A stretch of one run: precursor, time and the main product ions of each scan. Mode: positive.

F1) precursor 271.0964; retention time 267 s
mz,rel_int
185.096,0.8
195.080,1.6
196.088,1.1
200.083,1.8
209.096,0.7
210.099,0.5
211.075,1.2
212.083,10.6
213.087,1.2
215.072,2.1
215.106,9.9
216.110,0.9
225.091,1.1
227.106,7.6
228.078,7.4
228.110,0.8
229.084,1.0
239.107,1.2
242.126,3.0
243.102,49.9
244.105,6.4
253.086,1.0
255.101,1.5
256.073,1.7
256.107,0.8
257.081,0.6
271.096,100.0

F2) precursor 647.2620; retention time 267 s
mz,rel_int
320.101,16.0
335.125,100.0
336.129,13.8

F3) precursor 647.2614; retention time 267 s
mz,rel_int
64.090,6.4
320.101,14.1
321.105,4.0
335.125,100.0
336.128,28.8
337.133,1.2

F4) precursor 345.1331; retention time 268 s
mz,rel_int
215.107,1.5
216.077,1.0
229.122,9.4
239.106,4.7
240.111,1.0
241.123,2.4
242.094,3.5
243.065,100.0
243.100,5.8
244.069,11.3
244.108,1.1
256.108,1.2
257.117,55.5
258.089,40.3
258.120,5.9
259.092,4.8
267.101,1.1
269.117,1.0
285.112,28.1
286.116,3.9
299.128,1.8

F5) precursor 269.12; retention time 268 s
mz,rel_int
81.070,1.1
209.096,10.8
210.103,3.0
213.127,3.8
223.111,1.8
226.099,11.3
227.070,3.1
227.104,1.4
241.122,100.0
242.094,1.7
242.125,11.7
254.094,3.1
255.065,4.3
255.101,4.6
269.117,35.5

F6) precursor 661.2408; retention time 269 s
mz,rel_int
58.908,1.7
114.092,8.9
154.027,2.3
228.158,2.2
271.097,1.8
312.138,2.6
321.111,3.5
334.081,11.1
335.125,4.0
349.105,100.0
350.107,8.0

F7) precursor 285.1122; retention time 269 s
mz,rel_int
201.091,2.1
209.095,1.7
211.112,1.1
213.128,1.0
215.073,1.5
215.106,7.8
224.084,1.0
225.091,1.5
226.099,6.1
229.122,3.1
239.106,23.0
240.110,2.6
241.122,4.5
242.094,7.9
243.101,5.5
257.117,100.0
258.120,10.9
267.066,1.8
267.100,1.4
270.088,2.2
285.112,33.5

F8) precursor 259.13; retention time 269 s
mz,rel_int
59.049,3.3
121.065,3.2
149.060,3.2
159.080,6.7
171.080,29.4
172.085,2.7
173.096,12.1
185.060,3.1
185.096,2.3
195.117,2.1
198.104,5.5
199.075,16.4
199.111,6.4
201.091,7.5
203.070,6.9
213.127,100.0
214.131,11.1
215.070,3.2
215.143,4.9
217.086,12.1
223.111,5.4
231.138,2.0
241.122,41.1
242.126,4.3
243.065,75.7
244.068,27.8
245.070,2.0
259.133,18.1

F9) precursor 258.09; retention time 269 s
mz,rel_int
59.050,1.3
121.065,1.7
146.073,1.2
149.060,1.6
159.080,2.7
171.080,12.9
173.096,5.7
185.060,1.1
198.104,2.7
199.075,7.7
199.112,2.7
201.091,4.1
203.070,3.1
213.127,44.0
215.071,2.7
215.106,2.7
215.142,2.1
217.086,5.6
223.111,1.7
239.106,6.5
240.110,1.7
241.122,18.4
242.094,1.1
243.065,100.0
244.068,10.9
258.089,2.0

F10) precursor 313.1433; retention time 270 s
mz,rel_int
225.127,1.1
238.099,5.2
239.105,1.1
241.122,1.1
253.122,100.0
254.125,13.3
269.117,6.3
270.121,4.4
281.117,44.1
282.124,33.5
283.096,7.4
283.128,4.6
295.131,1.2
298.119,55.1
299.123,7.8
313.142,8.0

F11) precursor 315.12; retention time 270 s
mz,rel_int
149.060,4.7
177.055,4.2
227.106,11.5
239.103,9.0
240.112,6.1
241.086,5.3
241.122,4.8
253.122,16.5
254.125,91.6
255.102,100.0
255.129,16.2
256.109,84.9
257.112,9.6
271.128,4.3
272.104,4.3
282.120,40.3
283.096,52.9
283.128,35.6
284.102,31.1
284.131,4.8
285.075,6.9
287.127,33.5
299.093,3.5
299.123,56.5
300.099,39.3
300.127,10.5
301.102,3.9
315.122,30.6

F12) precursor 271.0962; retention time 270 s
mz,rel_int
173.095,0.8
185.095,0.6
187.111,1.7
195.080,0.7
196.086,0.7
197.096,0.8
200.083,1.4
201.091,1.0
209.096,0.6
211.075,0.8
212.083,6.9
213.087,0.9
215.073,1.2
215.106,8.0
216.110,0.8
225.090,1.7
227.106,5.8
228.078,6.4
228.110,0.6
229.084,1.4
242.126,1.5
243.101,32.6
244.106,5.3
253.086,0.9
256.073,4.6
257.077,0.7
271.096,100.0

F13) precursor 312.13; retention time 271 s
mz,rel_int
57.071,2.6
67.055,1.9
81.070,1.7
93.070,1.8
95.086,1.8
109.101,2.0
209.117,15.6
210.120,3.0
215.070,2.0
225.091,1.8
225.127,1.7
237.112,2.5
238.097,3.6
239.106,2.6
241.122,6.5
253.122,100.0
255.101,1.9
267.101,2.5
268.109,13.4
269.116,33.1
270.121,5.7
281.117,39.7
282.125,28.7
283.096,8.7
296.104,5.5
297.110,5.4
298.120,53.1
312.133,19.7

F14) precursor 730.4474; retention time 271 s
mz,rel_int
62.094,1.4
114.092,1.6
349.222,1.8
403.268,3.4
449.276,2.5
462.304,2.7
516.281,7.3
517.313,5.8
545.306,7.5
547.356,2.4
555.328,1.6
588.336,8.0
589.364,3.4
599.348,2.2
614.401,1.8
630.394,54.8
631.398,7.2
658.389,99.6
659.390,20.2
684.440,2.4
702.452,29.9
703.453,7.3
712.434,13.7
730.446,100.0

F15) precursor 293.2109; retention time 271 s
mz,rel_int
55.055,39.8
57.071,29.2
67.055,53.4
69.070,45.7
71.086,63.4
79.055,39.5
81.070,65.3
83.086,40.5
91.055,36.6
93.070,62.0
95.049,77.8
95.086,64.4
99.081,32.7
105.070,30.7
107.049,61.2
107.086,51.2
109.101,36.1
119.086,35.4
121.101,32.4
133.101,37.2
137.096,36.8
145.101,29.4
149.096,46.7
151.111,100.0
163.111,65.1
177.127,48.8
275.201,31.7
293.211,53.1

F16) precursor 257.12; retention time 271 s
mz,rel_int
59.050,1.0
95.086,0.7
146.072,1.8
171.080,3.2
172.087,0.7
174.067,0.8
187.111,0.7
193.100,1.3
196.088,0.7
197.096,1.5
200.083,0.9
201.091,2.8
201.127,0.7
211.111,9.2
212.115,1.0
215.074,1.3
215.107,9.5
224.083,0.8
228.110,0.9
229.122,1.8
238.130,0.7
239.106,24.3
240.110,2.6
241.086,0.7
241.118,0.7
242.094,3.4
243.065,44.3
257.117,100.0

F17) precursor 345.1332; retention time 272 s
mz,rel_int
114.091,2.0
215.106,1.1
216.077,3.4
225.090,1.0
229.122,8.9
239.107,5.5
241.121,1.9
242.093,3.0
243.065,100.0
243.100,6.6
244.069,10.0
244.108,2.3
257.117,52.4
258.089,39.6
258.119,6.1
259.092,3.8
267.102,1.0
285.112,31.4
285.144,1.1
286.115,4.3
299.127,2.3
313.106,1.7

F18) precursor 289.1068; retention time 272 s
mz,rel_int
55.055,2.7
67.055,3.0
69.070,3.1
81.070,4.3
83.049,2.7
88.076,3.1
91.055,2.6
93.070,4.1
95.086,3.3
105.070,2.8
106.086,4.9
107.086,3.0
109.101,2.9
119.086,3.6
135.080,3.7
147.081,4.2
159.080,4.1
161.096,2.7
229.086,9.2
229.122,3.9
242.125,2.7
243.137,3.0
256.073,4.2
271.096,100.0
272.100,11.4
272.200,2.7
273.075,30.6
274.078,16.1

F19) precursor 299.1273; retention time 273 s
mz,rel_int
145.101,7.8
211.111,1.0
215.106,6.6
222.103,1.4
238.098,11.4
239.106,13.6
240.111,1.6
241.085,3.5
250.098,1.4
253.122,94.8
254.125,11.1
255.101,10.4
256.108,9.3
257.114,2.4
266.093,4.7
267.101,20.1
268.108,8.5
269.081,6.8
271.096,1.7
271.132,5.9
281.117,87.4
282.120,10.1
284.104,100.0
285.107,11.2
299.127,24.9

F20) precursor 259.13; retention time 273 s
mz,rel_int
59.050,4.3
121.065,3.6
159.080,6.3
171.080,32.2
172.084,5.6
173.096,15.6
185.095,3.7
198.103,5.9
199.075,17.2
199.111,8.7
201.091,8.6
201.164,3.4
203.070,7.7
212.114,10.5
213.092,2.9
213.127,100.0
214.130,10.1
215.143,6.2
217.086,10.1
223.112,5.0
225.886,2.9
240.109,5.4
241.084,2.8
241.122,42.7
242.125,6.2
243.064,26.5
244.068,9.1
259.132,19.6

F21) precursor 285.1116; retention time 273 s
mz,rel_int
107.086,2.1
119.085,1.7
133.101,2.0
135.117,2.9
145.101,1.7
201.055,1.4
201.091,2.8
211.111,1.6
215.072,1.6
215.106,7.1
224.083,1.4
225.090,2.3
225.164,1.7
226.098,5.3
229.121,2.5
239.106,23.4
240.109,2.1
241.085,8.3
241.122,4.1
242.093,10.4
243.101,3.8
257.117,100.0
258.120,10.8
267.101,2.3
267.210,3.3
269.080,7.0
270.086,5.5
285.111,35.9

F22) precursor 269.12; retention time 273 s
mz,rel_int
64.027,1.8
209.096,7.8
210.103,4.5
211.075,1.2
211.110,1.2
213.127,1.3
223.111,7.6
226.098,10.3
227.103,1.5
241.122,100.0
242.125,12.5
251.106,2.5
254.093,5.8
255.100,1.9
269.117,42.0

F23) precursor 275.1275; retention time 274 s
mz,rel_int
55.055,1.1
67.055,1.3
79.055,1.1
81.070,2.1
85.065,1.4
91.054,1.5
93.070,1.6
95.086,2.1
105.070,2.4
107.086,1.6
119.086,2.7
121.101,1.1
131.085,1.3
133.101,2.8
135.080,1.6
145.101,1.9
147.117,2.2
159.117,2.0
161.096,1.2
188.083,35.0
189.090,11.9
197.096,1.7
201.091,1.1
211.111,1.3
214.098,3.3
229.122,100.0
230.125,11.9
275.127,1.6

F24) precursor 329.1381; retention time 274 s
mz,rel_int
64.035,3.4
95.085,1.2
98.984,1.3
201.091,1.0
209.096,5.8
210.102,1.3
213.127,2.4
226.099,4.1
240.110,1.4
241.122,80.4
242.125,7.4
254.093,2.5
268.106,1.3
269.117,100.0
270.120,12.8
271.093,1.3
286.115,1.5
287.127,15.0
288.130,1.8

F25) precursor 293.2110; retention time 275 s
mz,rel_int
55.055,6.7
67.055,7.4
69.070,4.6
71.086,11.3
79.055,5.5
81.034,5.2
81.070,9.0
83.086,4.5
91.055,4.0
93.070,6.8
95.049,30.9
95.086,9.3
99.081,6.6
107.086,5.8
109.101,4.9
119.086,4.6
131.085,3.8
133.101,4.4
145.101,4.7
149.096,5.7
151.111,100.0
152.115,6.5
163.111,9.5
165.127,4.0
177.127,7.9
223.132,4.3
275.200,3.9
293.211,9.8

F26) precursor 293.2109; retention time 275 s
mz,rel_int
55.055,9.8
67.055,12.4
69.070,7.5
71.086,14.0
79.055,8.2
81.034,7.8
81.070,14.3
83.086,8.2
91.054,7.5
93.070,13.1
95.049,40.1
95.086,16.8
99.081,7.0
105.070,6.0
107.086,9.1
109.101,7.8
111.081,7.9
119.086,7.6
121.101,6.7
133.101,7.5
137.096,7.2
149.096,8.3
151.111,100.0
152.115,19.7
163.111,9.9
165.127,7.5
177.127,7.1
293.210,9.0

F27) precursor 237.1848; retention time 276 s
mz,rel_int
53.003,7.2
55.935,13.8
67.055,11.1
69.070,11.9
71.050,100.0
81.070,33.5
89.060,33.1
93.070,23.8
95.086,40.0
105.070,6.9
107.086,21.9
109.065,7.4
109.101,35.1
119.085,8.4
121.101,22.6
123.117,9.2
127.112,20.8
133.101,7.2
135.117,10.9
145.101,16.3
147.117,39.2
149.132,45.6
159.116,9.3
169.932,6.6
183.912,12.3
201.922,12.2
213.922,19.7
219.173,13.9

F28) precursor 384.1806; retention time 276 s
mz,rel_int
67.055,3.8
95.049,16.7
109.101,2.1
111.081,12.2
114.091,1.5
216.065,100.0
217.068,7.6
268.096,2.8
310.106,1.7

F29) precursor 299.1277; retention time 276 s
mz,rel_int
67.055,5.2
69.070,6.8
83.086,5.3
95.086,5.9
185.096,5.2
197.096,6.6
211.111,6.4
225.127,5.7
229.086,54.0
238.098,14.3
239.106,39.6
239.143,30.2
253.122,88.4
254.125,12.9
255.101,29.3
256.107,15.5
266.092,5.0
267.101,28.1
267.137,26.8
268.108,13.5
269.080,7.1
271.096,6.8
271.132,13.2
281.117,83.5
282.120,11.2
284.104,100.0
285.108,12.7
299.127,33.8

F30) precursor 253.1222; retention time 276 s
mz,rel_int
69.070,1.1
81.070,2.6
95.086,1.6
107.085,1.4
109.101,1.2
119.085,1.4
121.101,1.2
133.101,1.3
139.075,1.1
149.132,1.3
181.100,1.2
182.081,2.4
189.163,1.2
197.096,1.1
207.117,7.7
210.076,2.4
210.103,3.8
211.111,7.4
212.115,1.3
220.088,5.5
225.091,2.0
225.127,25.9
226.130,4.0
235.111,25.6
236.115,3.7
238.098,100.0
239.102,11.7
253.122,69.9

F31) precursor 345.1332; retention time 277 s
mz,rel_int
57.071,3.3
71.086,2.4
95.086,2.1
196.088,2.5
201.127,4.1
211.112,8.2
213.127,1.8
215.071,1.8
215.106,5.6
224.082,3.3
225.090,2.0
229.122,7.7
239.106,100.0
240.110,12.5
241.122,3.2
243.065,9.1
256.108,1.8
257.117,10.4
258.088,3.2
267.101,30.0
268.105,4.0
271.096,1.8
271.132,2.9
285.112,24.4
286.116,3.4
299.127,10.3
313.107,2.6
345.131,1.8

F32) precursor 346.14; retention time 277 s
mz,rel_int
83.050,1.5
196.088,3.8
201.127,4.4
211.111,9.1
212.115,2.5
213.128,1.8
215.071,1.5
215.106,5.2
224.083,3.8
225.089,1.8
229.122,6.5
230.125,2.1
239.106,100.0
240.110,33.7
241.118,3.1
243.065,1.6
256.109,1.9
257.116,4.8
258.120,1.5
267.101,30.0
268.105,11.6
271.133,2.8
281.117,1.4
285.112,18.5
286.115,7.2
299.127,8.2
300.131,3.6
313.107,1.9

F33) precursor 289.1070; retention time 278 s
mz,rel_int
70.066,1.8
88.076,12.0
106.087,3.0
173.096,2.1
187.110,1.0
201.091,3.0
201.128,1.3
204.078,5.9
212.083,2.2
215.106,9.6
217.087,1.4
218.094,9.0
219.101,38.3
220.104,3.4
227.201,4.7
228.078,3.5
228.203,1.1
229.085,1.7
229.122,2.8
240.078,1.6
243.101,13.9
244.104,1.2
245.080,3.5
246.084,1.9
256.073,6.1
271.096,100.0
272.100,12.4

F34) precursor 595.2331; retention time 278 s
mz,rel_int
223.112,15.2
225.091,31.3
239.106,13.3
251.107,46.4
252.113,13.2
253.085,17.1
253.121,6.8
255.101,11.9
263.070,11.9
267.101,48.0
268.108,34.2
269.117,24.4
270.088,8.8
279.101,8.2
280.072,10.8
281.081,100.0
282.086,16.6
282.124,91.4
283.096,10.7
283.131,39.4
285.112,7.5
295.096,67.6
296.101,8.0
297.111,8.3
298.083,15.3
298.120,17.8
313.107,11.7
520.189,7.4

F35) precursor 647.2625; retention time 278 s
mz,rel_int
305.079,1.9
320.102,14.1
321.105,2.1
335.125,100.0
336.129,10.9

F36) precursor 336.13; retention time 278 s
mz,rel_int
54.976,2.0
55.941,2.2
67.055,4.2
71.086,2.7
81.070,3.6
88.041,2.9
95.086,9.8
107.086,2.8
121.102,3.3
123.080,2.8
147.117,2.7
168.886,2.7
223.060,4.1
301.174,4.2
304.108,2.6
305.078,61.1
306.082,22.4
315.172,3.6
320.102,100.0
321.106,25.9
336.131,26.0

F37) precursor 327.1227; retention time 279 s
mz,rel_int
196.088,4.5
211.112,6.7
224.083,6.7
225.090,3.3
239.107,100.0
240.111,12.1
241.122,1.7
252.078,2.6
253.086,1.6
253.123,1.8
256.109,6.6
267.102,61.9
268.107,9.4
269.117,4.0
271.133,2.2
281.117,3.6
284.104,6.4
285.112,18.2
286.115,2.2
294.089,1.8
295.096,4.7
296.103,1.5
299.128,13.6
300.131,1.5
309.112,1.6
312.101,2.7
313.107,3.0
327.123,11.6

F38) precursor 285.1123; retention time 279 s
mz,rel_int
187.112,3.4
201.091,2.2
201.128,2.0
211.112,4.5
213.127,2.3
215.075,3.7
215.107,31.3
216.110,2.8
224.083,2.8
225.091,10.9
226.098,7.1
229.122,9.5
239.107,38.2
240.110,5.0
241.086,2.9
241.122,4.5
242.094,10.2
243.102,16.1
253.085,2.7
254.093,2.2
256.105,2.5
257.117,100.0
258.121,11.7
267.102,25.1
268.106,2.4
269.113,4.9
270.089,7.5
285.112,39.9

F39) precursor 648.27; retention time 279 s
mz,rel_int
305.078,1.6
320.102,16.4
321.105,5.1
335.125,100.0
336.129,29.1
337.132,1.9

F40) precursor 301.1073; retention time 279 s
mz,rel_int
227.106,15.6
228.110,1.4
229.122,6.0
241.086,2.0
255.101,100.0
256.105,11.1
273.112,60.7
274.115,7.1

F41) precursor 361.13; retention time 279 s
mz,rel_int
62.061,14.3
188.083,7.5
213.091,6.1
215.070,14.4
229.122,40.2
239.106,30.3
241.086,23.3
241.122,7.5
242.092,5.7
253.122,8.3
255.102,44.0
256.106,10.6
257.117,96.1
258.089,6.3
258.120,10.0
267.101,7.7
269.117,14.1
273.076,73.3
273.112,45.3
274.080,6.7
283.096,21.2
285.112,91.7
286.115,10.7
297.113,6.2
301.107,100.0
302.110,12.2
312.136,9.6
318.070,5.7

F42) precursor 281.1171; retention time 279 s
mz,rel_int
64.089,1.0
195.080,1.0
221.097,1.1
222.104,3.6
238.099,44.8
239.104,9.3
253.122,100.0
254.125,12.1
266.093,4.0
267.100,2.2
281.117,39.1

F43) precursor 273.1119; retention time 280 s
mz,rel_int
212.083,1.0
227.106,20.0
228.110,1.8
229.122,6.7
255.101,100.0
256.105,11.9
273.112,56.3

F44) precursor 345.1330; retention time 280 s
mz,rel_int
171.080,1.2
173.096,1.2
192.065,1.8
196.089,2.2
201.128,4.7
211.112,8.6
215.071,3.7
215.107,4.8
224.083,2.9
229.122,11.2
239.107,100.0
240.111,11.7
241.122,3.7
242.094,2.2
243.066,3.4
243.101,3.0
255.102,1.9
256.109,2.6
257.117,15.0
258.120,2.0
267.101,32.2
268.105,4.4
271.133,2.3
285.112,22.5
286.116,3.3
299.128,9.7
313.108,2.9
327.122,2.0

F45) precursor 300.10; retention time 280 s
mz,rel_int
227.107,16.3
229.122,6.2
241.086,4.6
255.102,100.0
256.108,2.3
273.112,64.2

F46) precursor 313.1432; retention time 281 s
mz,rel_int
215.070,1.9
238.099,10.3
239.105,2.4
241.122,1.1
253.122,100.0
254.126,11.0
266.092,1.0
267.100,2.7
269.117,7.8
270.121,3.6
271.096,2.1
281.117,44.2
282.124,26.9
283.096,7.0
283.128,2.4
298.047,2.0
298.119,42.5
299.123,5.3
313.142,5.8

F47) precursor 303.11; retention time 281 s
mz,rel_int
213.087,1.2
227.106,3.8
228.110,21.4
229.117,3.6
230.126,5.9
231.128,1.4
248.091,3.0
255.101,11.8
256.104,100.0
257.107,25.3
258.109,1.8
273.112,5.8
274.115,61.0
275.118,18.7
276.119,1.3

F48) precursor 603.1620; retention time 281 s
mz,rel_int
60.045,2.4
93.070,1.8
95.086,1.9
105.034,1.1
114.091,1.1
255.101,1.7
277.047,21.5
278.051,1.3
298.118,1.9
305.007,2.5
305.042,65.9
306.045,9.5
306.085,10.7
307.058,1.1
321.109,100.0
322.113,11.5
324.044,1.4
603.161,2.6

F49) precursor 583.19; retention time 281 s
mz,rel_int
237.090,6.3
238.095,6.3
239.106,17.7
240.110,15.6
241.083,6.6
255.065,23.2
255.101,38.1
256.068,18.2
256.105,39.0
257.110,9.3
265.085,6.1
266.089,6.9
267.101,18.9
268.105,22.5
269.116,34.0
270.122,44.7
271.127,27.0
283.095,11.4
284.102,25.8
285.109,27.3
286.115,14.4
297.075,12.6
297.112,19.0
298.079,11.8
298.118,75.1
299.124,100.0
300.130,57.1
301.133,9.7

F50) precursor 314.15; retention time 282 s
mz,rel_int
74.060,2.3
215.069,3.3
225.091,2.3
227.106,3.7
238.098,13.0
239.105,6.2
241.086,3.0
241.122,6.4
253.122,100.0
254.125,38.6
255.102,14.1
255.131,2.3
256.109,7.6
267.100,3.8
269.117,9.1
270.121,4.1
271.095,4.3
281.117,39.2
282.123,34.2
283.096,23.4
283.128,9.6
284.101,4.3
287.126,2.9
298.050,2.7
298.120,39.1
299.091,2.7
299.122,16.0
300.099,61.0

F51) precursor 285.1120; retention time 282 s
mz,rel_int
81.070,1.6
95.086,1.3
133.101,1.2
145.101,1.6
201.091,2.0
211.112,2.9
215.070,1.6
215.107,9.1
224.083,1.5
225.090,4.9
226.098,5.0
229.122,2.9
233.899,1.6
239.106,48.3
240.110,4.4
241.086,3.2
241.123,2.7
242.094,6.7
243.101,4.0
253.086,6.1
254.093,1.4
256.105,1.8
257.117,100.0
258.120,12.3
267.101,10.6
269.080,5.7
270.088,7.6
285.112,45.5

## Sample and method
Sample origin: Euphorbiaceae
Mass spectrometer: Q-Exactive Plus
Preparation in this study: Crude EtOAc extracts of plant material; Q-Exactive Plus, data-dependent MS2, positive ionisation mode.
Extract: ethyl acetate
Method: Q-Exactive Plus, ddMS2, positive mode
Material: plant crude extract
Setting: New Caledonia
Dataset: New Caledonian Euphorbiaceae part1
Keywords: euphorbiaceae, new-caledonia
MassIVE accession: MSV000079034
